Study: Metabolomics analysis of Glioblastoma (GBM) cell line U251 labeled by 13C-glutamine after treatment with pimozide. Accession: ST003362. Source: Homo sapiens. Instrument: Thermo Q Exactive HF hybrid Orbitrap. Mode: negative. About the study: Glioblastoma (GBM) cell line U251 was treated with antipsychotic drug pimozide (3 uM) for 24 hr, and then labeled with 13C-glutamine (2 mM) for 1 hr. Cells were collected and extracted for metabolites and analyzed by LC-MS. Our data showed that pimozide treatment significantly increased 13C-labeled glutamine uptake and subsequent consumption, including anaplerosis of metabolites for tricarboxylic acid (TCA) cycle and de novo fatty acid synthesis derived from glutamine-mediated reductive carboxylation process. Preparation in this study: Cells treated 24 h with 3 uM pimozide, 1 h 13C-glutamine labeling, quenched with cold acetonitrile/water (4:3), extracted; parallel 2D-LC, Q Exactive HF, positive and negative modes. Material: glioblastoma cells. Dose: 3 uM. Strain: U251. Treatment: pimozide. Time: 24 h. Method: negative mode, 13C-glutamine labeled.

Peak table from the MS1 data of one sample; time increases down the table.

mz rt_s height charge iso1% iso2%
207.066 284 2.1e5 - - -
389.007 284 2.1e5 - - -
283.001 284 2.1e5 - - -
298.995 284 2.0e5 - - -
342.982 284 2.0e5 - - -
401.006 284 2.0e5 - - -
262.993 284 1.9e5 - - -
354.981 284 1.9e5 - - -
231.087 284 1.7e5 - - -
230.010 284 1.7e5 - - -
105.960 284 1.1e6 - - -
308.998 284 7.4e5 - - -
112.006 284 6.5e5 - - -
218.988 284 5.2e5 - - -
341.005 284 4.8e5 - - -
326.988 284 4.0e5 - - -
250.994 284 3.9e5 - - -
185.082 284 3.7e5 - - -
323.013 284 3.1e5 - - -
273.016 284 3.0e5 - - -
274.995 284 2.9e5 - - -
319.002 284 2.9e5 - - -
294.983 284 2.9e5 - - -
245.002 284 2.3e5 - - -
355.022 284 2.2e5 - - -
289.011 284 2.1e5 - - -
230.987 284 2.1e5 - - -
242.988 284 2.0e5 - - -
316.986 284 1.8e5 - - -
139.002 284 1.7e5 - - -
292.986 284 1.7e5 - - -
333.019 284 1.7e5 - - -
259.001 284 9.3e5 1 8 14
276.992 284 7.3e5 - - -
244.985 284 6.4e5 - - -
291.007 284 6.3e5 1 8 13
180.989 284 5.5e5 - - -
257.139 284 5.2e5 1 15 -
241.010 284 4.6e5 - - -
115.076 284 3.7e5 - - -
192.989 284 3.3e5 - - -
293.179 284 3.1e5 - - -
94.995 284 2.6e5 - - -
339.200 284 2.5e5 - - -
286.995 284 2.4e5 - - -
224.997 284 2.3e5 - - -
257.004 284 2.3e5 - - -
233.004 284 2.2e5 - - -
142.992 284 2.0e5 - - -
269.004 284 1.9e5 - - -
304.986 284 1.9e5 - - -
212.996 284 1.8e5 - - -
215.092 284 1.8e5 - - -
265.147 284 1.2e6 1 13 -
226.995 284 1.1e6 1 6 -
325.184 284 6.8e5 1 21 -
311.168 284 4.9e5 1 20 -
168.990 284 4.0e5 - - -
162.999 284 3.7e5 - - -
200.998 284 3.0e5 - - -
217.108 284 2.2e5 - - -
212.979 284 2.0e5 - - -
297.152 284 1.9e5 - - -
137.024 284 1.9e5 - - -
128.997 284 1.8e5 - - -
101.061 284 1.7e5 - - -
545.026 284 1.7e5 - - -
130.992 284 1.2e6 - - -
194.989 284 1.1e6 - - -
209.004 284 6.5e5 - - -
209.085 284 3.3e5 - - -
187.061 284 3.1e5 - - -
171.066 284 1.2e6 1 9 -
118.993 284 7.4e5 - - -
513.019 284 2.1e5 - - -
127.076 284 2.1e5 - - -
147.066 285 2.8e5 - - -
481.013 285 2.3e5 - - -
463.025 285 2.3e5 - - -
254.989 285 2.0e5 - - -
501.022 285 1.7e5 - - -
176.998 285 1.1e6 1 5 -
170.987 285 2.4e5 - - -
431.019 285 2.4e5 - - -
449.007 285 2.0e5 - - -
203.092 285 1.9e5 - - -
416.999 285 1.8e5 - - -
183.066 285 3.1e5 - - -
317.006 285 2.0e5 - - -
399.011 285 2.5e5 - - -
203.048 285 2.2e5 - - -
92.996 285 5.8e5 - - -
222.983 285 3.8e5 - - -
173.045 285 3.2e5 - - -
189.077 285 2.2e5 - - -
367.003 285 2.1e5 - - -
381.021 285 1.9e5 - - -
179.035 285 2.5e5 - - -
387.011 285 1.7e5 - - -
144.992 285 1.5e6 - - -
